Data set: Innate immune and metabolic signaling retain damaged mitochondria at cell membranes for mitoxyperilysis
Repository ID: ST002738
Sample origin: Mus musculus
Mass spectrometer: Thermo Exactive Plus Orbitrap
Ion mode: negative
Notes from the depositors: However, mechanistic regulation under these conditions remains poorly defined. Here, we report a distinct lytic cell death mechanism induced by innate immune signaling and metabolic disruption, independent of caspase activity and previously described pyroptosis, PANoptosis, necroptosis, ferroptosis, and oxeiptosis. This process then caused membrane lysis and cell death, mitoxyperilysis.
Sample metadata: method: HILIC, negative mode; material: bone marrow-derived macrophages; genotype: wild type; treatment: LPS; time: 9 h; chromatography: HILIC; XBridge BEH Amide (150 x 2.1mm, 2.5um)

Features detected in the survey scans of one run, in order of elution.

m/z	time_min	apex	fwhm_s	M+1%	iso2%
347.2260	2.23	8.8e4	10	-	-
257.0486	2.23	5.8e4	12	-	-
271.9842	2.23	5.6e4	7	-	-
363.2571	2.23	5.3e4	7	-	-
375.2571	2.23	4.5e4	10	-	-
203.0020	2.27	9.6e5	15	5	3
321.2104	2.27	3.4e5	10	13	-
307.1946	2.27	2.7e5	10	18	-
335.2259	2.27	2.0e5	10	18	-
421.2263	2.27	1.7e5	10	16	-
337.2052	2.27	1.3e5	10	17	-
146.9874	2.27	1.3e5	12	-	-
188.0066	2.27	9.2e4	12	-	-
217.0174	2.27	8.7e4	20	-	-
351.2210	2.27	8.1e4	12	-	-
423.2784	2.27	7.5e4	7	-	-
214.0719	2.27	7.1e4	12	-	-
395.2471	2.27	6.4e4	15	-	-
323.1894	2.27	6.1e4	7	-	-
309.1739	2.31	4.0e5	10	15	-
279.1632	2.31	2.7e5	10	14	-
370.0753	2.31	1.7e5	15	24	-
227.9971	2.31	1.6e5	15	-	-
79.9568	2.31	1.5e5	20	-	-
197.0203	2.31	8.0e4	10	-	-
381.2316	2.31	6.8e4	10	-	-
367.2157	2.31	6.4e4	7	-	-
369.0437	2.31	6.3e4	15	-	-
269.1391	2.31	5.0e4	15	-	-
112.9880	2.31	4.8e4	108	-	-
282.0571	2.31	4.8e4	17	34	-
197.0310	2.31	4.4e4	10	-	-
234.9602	2.31	4.2e4	12	-	-
281.0592	2.35	8.6e5	17	21	-
155.8742	2.35	5.3e5	15	-	-
337.0539	2.35	4.8e5	12	22	-
287.1425	2.35	3.3e5	12	22	-
178.8804	2.35	3.2e5	10	-	-
157.8721	2.35	1.4e5	10	-	-
463.2885	2.35	1.3e5	10	25	-
180.8786	2.35	9.9e4	10	-	-
237.1163	2.35	9.0e4	12	-	-
229.0537	2.35	6.9e4	15	-	-
258.1216	2.35	6.5e4	12	-	-
397.2262	2.35	5.5e4	7	-	-
159.8694	2.35	5.0e4	17	-	-
351.1271	2.35	4.6e4	12	-	-
365.1640	2.35	4.5e4	10	-	-
213.9638	2.39	5.1e5	12	5	7
272.1190	2.39	3.7e5	15	23	-
280.1346	2.39	2.1e5	12	26	-
209.0852	2.39	1.9e5	10	-	-
167.0019	2.39	9.6e4	17	-	-
252.0730	2.39	9.1e4	10	19	-
140.0353	2.39	8.1e4	20	-	-
223.1007	2.39	6.5e4	10	-	-
279.1269	2.39	6.1e4	15	-	-
305.0453	2.39	4.3e4	10	-	-
183.0047	2.43	7.3e5	10	4	-
118.9925	2.43	6.6e5	10	-	-
162.9824	2.43	5.9e5	10	-	-
265.0748	2.43	5.0e5	12	7	3
181.0176	2.43	2.9e5	45	5	-
181.0540	2.43	2.9e5	10	6	-
274.1248	2.43	2.8e5	15	22	-
351.1633	2.43	2.6e5	10	20	-
255.2327	2.43	2.0e5	62	-	-
168.9813	2.43	1.3e5	17	-	-
216.9941	2.43	1.3e5	22	-	-
231.0330	2.43	1.2e5	10	-	-
266.1189	2.43	8.1e4	22	-	-
157.1233	2.43	6.8e4	62	-	-
493.2624	2.43	6.5e4	7	-	-
171.1390	2.43	4.9e4	62	-	-
191.1077	2.43	4.9e4	62	-	-
218.9912	2.43	4.2e4	17	-	-
281.1243	2.43	4.2e4	17	42	-
212.0023	2.47	1.1e6	15	6	3
226.0179	2.47	4.3e5	15	9	4
157.8724	2.47	1.1e5	10	-	-
230.0127	2.47	9.5e4	22	-	-
465.2902	2.47	9.1e4	7	-	-
96.9599	2.47	8.9e4	22	-	-
355.0643	2.47	8.4e4	15	21	-
166.0222	2.47	6.0e4	12	-	-
167.0383	2.51	5.8e4	17	-	-
239.0957	2.51	5.7e4	15	-	-
447.0907	2.51	4.2e4	10	-	-
481.2989	2.56	1.0e5	12	26	-
152.9863	2.56	8.2e4	60	-	-
298.9992	2.56	4.1e4	12	-	-
242.0127	2.60	5.9e5	17	6	3
196.0107	2.60	1.3e5	15	-	-
93.0342	2.60	5.1e4	17	-	-
483.1690	2.60	4.8e4	12	-	-
353.2154	2.60	4.7e4	15	-	-
153.0226	2.60	4.3e4	20	-	-
236.0960	2.64	5.0e5	10	9	-
259.1111	2.64	1.3e5	22	27	-
273.1336	2.64	7.3e4	23	12	-
147.9465	2.68	2.3e5	79	-	-
251.0956	2.68	2.0e5	12	9	-
149.9447	2.68	8.3e4	84	-	-
183.0117	2.68	5.4e4	15	-	-
154.0509	2.68	4.6e4	18	-	-
255.0694	2.68	4.1e4	10	-	-
84.9510	2.72	8.3e5	25	-	-
188.9863	2.72	3.2e5	18	5	4
222.0770	2.72	1.4e5	10	-	-
197.0488	2.72	1.3e5	18	7	-
141.9237	2.72	1.3e5	124	-	-
103.9566	2.72	5.8e4	87	-	-
96.9600	2.72	4.8e4	25	-	-
241.0538	2.72	4.5e4	13	-	-
68.9953	2.76	7.3e5	15	-	-
139.0071	2.76	4.6e5	18	3	3
397.2052	2.76	1.1e5	15	22	-
158.9390	2.76	9.3e4	119	-	-
181.9917	2.76	6.8e4	18	-	-
213.0324	2.81	3.1e5	15	9	23
124.9914	2.85	4.4e5	27	-	-
473.2824	2.89	4.0e5	13	26	-
183.0332	2.89	5.8e4	35	9	-
141.0169	2.93	1.8e5	42	-	-
315.1364	2.93	7.8e4	13	-	-
134.8650	2.97	3.9e5	134	-	-
146.9660	2.97	1.7e5	20	-	-
119.9469	2.97	6.3e4	23	-	-
197.0124	2.97	4.6e4	30	-	-
277.1442	3.01	1.2e5	10	-	-
204.9730	3.01	8.8e4	12	9	34
207.0120	3.06	1.1e5	17	12	-
637.1855	3.14	8.6e4	15	42	-
135.9710	3.18	1.0e6	172	-	-
134.8660	3.18	2.1e5	30	-	-
213.0438	3.18	1.8e5	27	-	-
136.8630	3.18	1.6e5	107	-	-
465.3040	3.18	9.1e4	30	26	-
250.0634	3.18	8.5e4	15	21	-
161.0242	3.18	7.6e4	12	-	-
306.0894	3.18	7.4e4	17	-	-
60.0167	3.18	5.9e4	25	-	-
187.0395	3.18	5.7e4	12	-	-
263.0704	3.18	5.0e4	15	-	-
61.0175	3.18	4.2e4	17	-	-
227.9971	3.22	8.5e4	17	10	-
215.0019	3.22	5.0e4	27	-	-
212.9791	3.22	4.9e4	67	-	-
357.1011	3.26	1.3e5	22	15	-
392.0749	3.26	1.2e5	15	17	-
199.0069	3.26	9.0e4	32	-	-
149.9051	3.26	6.4e4	62	-	-
111.9751	3.26	5.9e4	30	-	-
166.0145	3.26	4.9e4	27	-	-
180.0336	3.26	4.7e4	17	-	-
125.9288	3.30	1.8e5	168	-	-
162.8663	3.30	4.8e4	27	-	-
115.0036	3.34	8.6e4	54	-	-
195.9532	3.47	8.5e4	69	-	-
249.1493	3.47	4.9e4	22	-	-
129.0193	3.51	2.2e5	54	-	-
325.1840	3.51	8.7e4	32	22	-
119.9469	3.51	7.1e4	25	-	-
339.1998	3.51	5.3e4	17	17	-
233.0275	3.51	5.1e4	30	-	-
162.8662	3.51	5.0e4	12	-	-
143.9913	3.51	4.2e4	32	-	-
311.1683	3.55	7.8e4	32	20	-
297.0470	3.59	8.1e5	10	-	-
62.9848	3.59	1.4e5	22	-	-
298.0464	3.59	1.3e5	10	-	-
169.8336	3.59	7.7e4	69	-	-
223.0283	3.63	9.3e5	10	3	7
239.0594	3.63	1.4e5	17	7	12
224.0278	3.63	1.1e5	10	-	-
313.0782	3.63	6.4e4	10	-	-
301.1657	3.67	5.5e4	7	-	-
62.9848	3.76	2.2e5	10	-	-
230.1546	3.76	9.3e4	7	-	-
62.0005	3.76	4.7e4	12	-	-
165.0408	3.80	2.5e5	7	-	-
161.9135	3.80	1.2e5	67	-	-
506.2425	3.80	1.0e5	7	-	-
61.9929	3.80	7.7e4	10	-	-
443.2473	3.80	7.2e4	7	-	-
298.9427	3.84	1.6e5	10	-	-
187.0070	3.84	8.5e4	15	-	-
165.0225	3.84	6.4e4	10	-	-
211.1339	3.88	9.4e5	10	10	-
313.0783	3.88	1.3e5	7	-	-
167.8366	3.88	8.5e4	84	-	-
61.9748	3.88	4.9e4	17	-	-
167.1440	3.88	4.8e4	7	-	-
134.8946	3.88	4.5e4	54	-	-
62.9848	3.92	2.8e5	10	-	-
160.8691	3.92	4.6e4	62	-	-
61.9824	3.96	5.9e4	20	-	-
162.8662	4.00	5.9e4	30	-	-
239.0595	4.04	1.2e6	10	4	8
223.0282	4.04	6.8e5	10	3	8
240.0590	4.04	1.4e5	10	-	-
169.0869	4.04	7.8e4	10	-	-
224.0277	4.04	7.6e4	10	-	-
275.0360	4.04	7.3e4	10	-	-
61.9748	4.04	5.0e4	15	-	-
239.1287	4.08	8.1e5	10	11	-
437.2404	4.08	5.1e5	7	-	-
195.1390	4.08	2.3e5	10	9	-
62.9848	4.08	2.2e5	10	-	-
61.9820	4.13	5.0e4	15	-	-
185.8898	4.17	9.0e4	49	-	-
61.9826	4.17	7.5e4	34	-	-
61.9749	4.17	6.2e4	12	-	-
62.0007	4.17	6.1e4	37	-	-
301.1659	4.17	6.0e4	12	-	-
187.8878	4.17	4.3e4	27	-	-
193.0869	4.21	1.4e5	10	-	-
62.0004	4.25	6.3e4	12	-	-
61.9753	4.25	6.0e4	12	-	-
61.9823	4.25	5.6e4	17	-	-
126.9956	4.29	6.6e5	10	-	-
128.9926	4.29	1.4e5	10	-	-
61.9826	4.29	6.9e4	20	-	-
320.1348	4.33	5.0e4	7	-	-
290.1162	4.33	4.2e4	7	-	-
317.1354	4.37	5.4e5	10	-	-
213.0437	4.37	1.6e5	27	7	4
61.9749	4.37	7.3e4	12	-	-
61.9949	4.41	5.2e4	20	-	-
61.9930	4.45	9.3e4	32	-	-
136.8630	4.49	1.3e5	47	-	-
221.8003	4.49	1.3e5	30	-	-
223.7982	4.49	1.3e5	32	-	-
225.7956	4.49	7.2e4	32	-	-
61.9933	4.49	6.7e4	12	-	-
61.9746	4.49	5.8e4	10	-	-
225.0618	4.49	5.5e4	27	-	-
209.9898	4.49	4.3e4	32	-	-
165.0409	4.54	5.0e5	25	4	6
62.9848	4.54	4.2e5	30	-	-
150.9210	4.54	2.3e5	37	-	-
180.0335	4.54	2.2e5	17	7	3
214.8328	4.54	1.3e5	34	-	-
62.0007	4.54	9.3e4	22	-	-
186.9056	4.54	6.4e4	22	-	-
61.9752	4.54	4.7e4	15	-	-
61.9782	4.54	4.2e4	12	-	-
281.0591	4.58	2.9e5	10	25	-
212.8346	4.58	1.4e5	49	-	-
221.8744	4.58	1.2e5	32	-	-
153.9815	4.58	1.1e5	30	-	-
159.8867	4.58	1.0e5	27	-	-
152.9191	4.58	9.7e4	37	-	-
248.8933	4.58	6.4e4	17	-	-
194.8555	4.58	5.7e4	57	-	-
223.8723	4.58	5.6e4	32	-	-
166.0403	4.58	4.8e4	27	-	-
146.9083	4.58	4.8e4	37	-	-
212.9087	4.58	4.5e4	34	-	-
283.1103	4.62	8.4e5	10	-	-
256.0284	4.62	5.8e5	7	-	-
165.0227	4.62	3.8e5	10	-	-
149.0607	4.62	1.5e5	12	-	-
61.9747	4.62	7.7e4	10	-	-
290.0827	4.62	7.6e4	10	-	-
202.0544	4.66	5.2e5	7	-	-
263.0228	4.66	4.9e5	10	-	-
155.0020	4.66	3.1e5	12	-	-
185.0277	4.66	2.8e5	10	-	-
156.9965	4.66	2.3e5	7	-	-
339.3268	4.66	1.8e5	15	25	-
325.3110	4.66	1.0e5	12	-	-
230.9967	4.66	5.9e4	10	-	-
155.0351	4.66	4.8e4	10	-	-
149.0095	4.66	4.5e4	10	-	-
122.9758	4.70	1.1e6	39	-	-
449.1736	4.70	8.2e5	12	23	26
473.2179	4.70	7.7e5	10	26	-
311.2953	4.70	1.4e5	17	23	-
151.0070	4.70	1.1e5	10	-	-
79.9568	4.70	8.2e4	17	-	-
132.9698	4.70	6.8e4	10	-	-
174.0230	4.70	5.9e4	10	-	-
476.1922	4.70	4.8e4	12	-	-
181.0175	4.70	4.6e4	12	-	-
199.0167	4.70	4.3e4	25	-	-
167.0384	4.74	1.1e6	10	4	-
136.9914	4.74	5.3e5	12	-	-
217.1080	4.74	4.9e5	12	9	-
200.0023	4.74	4.1e5	10	-	-
182.0459	4.74	4.0e5	15	5	-
249.1528	4.74	3.7e5	10	-	-
199.1703	4.74	2.5e5	20	14	-
697.4710	4.74	1.9e5	10	50	-
228.0699	4.74	1.4e5	10	6	-
164.9862	4.74	6.6e4	12	-	-
164.0176	4.74	6.4e4	10	-	-
127.0400	4.74	5.9e4	17	-	-
235.1006	4.74	5.1e4	10	-	-
474.3619	4.74	5.0e4	10	-	-
297.2796	4.74	4.4e4	15	-	-
138.0560	4.74	4.3e4	15	-	-
133.9918	4.78	6.8e5	10	-	-
281.2484	4.78	5.0e5	17	21	-
434.2370	4.78	2.9e5	10	-	-
410.2369	4.78	1.8e5	10	-	-
213.1859	4.78	1.5e5	22	12	-
197.0585	4.78	1.3e5	12	-	-
199.0281	4.78	1.3e5	15	-	-
303.2327	4.78	1.1e5	15	-	-
483.1690	4.78	9.9e4	10	-	-
175.0111	4.78	8.0e4	10	-	-
446.3308	4.78	7.3e4	10	-	-
165.0193	4.78	7.3e4	15	-	-
239.2015	4.78	7.1e4	20	-	-
120.9602	4.78	6.9e4	12	-	-
147.9465	4.78	6.6e4	35	-	-
669.4382	4.78	5.8e4	12	51	-
80.9649	4.78	5.8e4	17	-	-
258.0075	4.78	5.5e4	12	-	-
416.2838	4.78	5.1e4	10	-	-
197.0489	4.82	8.6e5	12	4	-
241.9962	4.82	6.7e5	17	15	-
269.2484	4.82	4.0e5	20	16	-
242.9944	4.82	2.1e5	17	15	-
138.0197	4.82	1.8e5	22	-	-
112.9856	4.82	1.1e5	32	-	-
182.9885	4.82	9.4e4	22	-	-
183.0333	4.82	8.9e4	20	-	-
412.2526	4.82	6.9e4	10	-	-
139.9989	4.82	4.4e4	27	-	-
135.0451	4.82	4.4e4	15	-	-
195.0663	4.82	4.3e4	12	-	-
247.1912	4.82	4.1e4	10	-	-
121.0295	4.87	4.9e5	15	-	-
386.2370	4.87	2.6e5	12	21	-
213.0768	4.87	2.4e5	10	-	-
155.1442	4.87	1.0e5	10	-	-
374.2371	4.87	9.6e4	10	-	-
325.1422	4.87	7.7e4	17	16	36
233.0276	4.87	5.3e4	25	-	-
376.2524	4.87	4.8e4	12	-	-
362.2371	4.91	1.2e6	12	16	4
360.2214	4.91	6.2e5	12	19	-
140.9864	4.91	2.6e5	15	-	-
215.9991	4.91	1.9e5	20	17	-
253.2172	4.91	1.1e5	17	16	-
169.8337	4.91	7.3e4	17	-	-
539.5037	4.91	5.6e4	15	34	-
155.0463	4.95	5.7e5	10	4	-
137.0244	4.95	5.5e5	17	4	-
229.0386	4.95	4.1e5	12	5	4
158.8710	4.95	2.8e5	25	-	-
334.2057	4.95	2.6e5	12	14	-
160.8680	4.95	1.2e5	22	-	-
146.9660	4.95	1.2e5	20	-	-
167.8367	4.95	9.9e4	17	-	-
215.0513	4.95	8.6e4	27	15	-
511.4726	4.95	7.5e4	15	28	-
162.8663	4.95	5.7e4	17	-	-
287.1054	4.95	4.5e4	10	-	-
185.0125	4.99	1.4e5	15	-	-
149.9051	4.99	7.7e4	25	-	-
399.2155	4.99	7.3e4	20	-	-
291.2093	4.99	4.3e4	20	-	-
126.9050	4.99	4.2e4	12	-	-
341.1373	5.03	5.2e5	10	12	27
341.1735	5.03	1.1e5	20	17	33
368.1562	5.03	7.1e4	12	-	-
181.0177	5.03	4.5e4	15	-	-
227.2017	5.07	6.1e5	15	11	-
351.0332	5.07	4.7e5	15	17	4
197.1546	5.07	8.0e4	39	-	-
399.1790	5.11	1.4e5	12	-	-
179.0747	5.11	6.3e4	10	-	-
355.1529	5.11	5.2e4	10	-	-
363.2023	5.11	4.5e4	12	-	-
484.2397	5.15	1.8e5	7	-	-
100.0039	5.19	7.0e5	9	-	-
165.0226	5.19	5.4e5	12	-	-
130.9302	5.19	2.1e5	18	-	-
79.9568	5.23	1.1e6	9	-	-
185.1546	5.23	1.1e6	11	-	-
99.0451	5.23	1.1e6	9	-	-
199.0975	5.23	1.0e6	11	-	-
371.0594	5.23	1.0e6	11	-	-
227.1287	5.23	9.3e5	7	-	-
281.2481	5.23	8.7e5	9	-	-
265.0749	5.23	8.7e5	11	-	-
297.2434	5.23	8.3e5	9	-	-
101.0244	5.23	8.1e5	16	-	-
217.1081	5.23	7.8e5	9	-	-
93.0344	5.23	7.5e5	7	-	-
127.0402	5.23	7.3e5	7	-	-
213.1495	5.23	7.2e5	11	-	-
269.2118	5.23	7.1e5	9	-	-
199.1703	5.23	6.8e5	14	-	-
307.0976	5.23	6.5e5	9	-	-
215.0923	5.23	6.3e5	9	-	-
155.0714	5.23	5.9e5	7	-	-
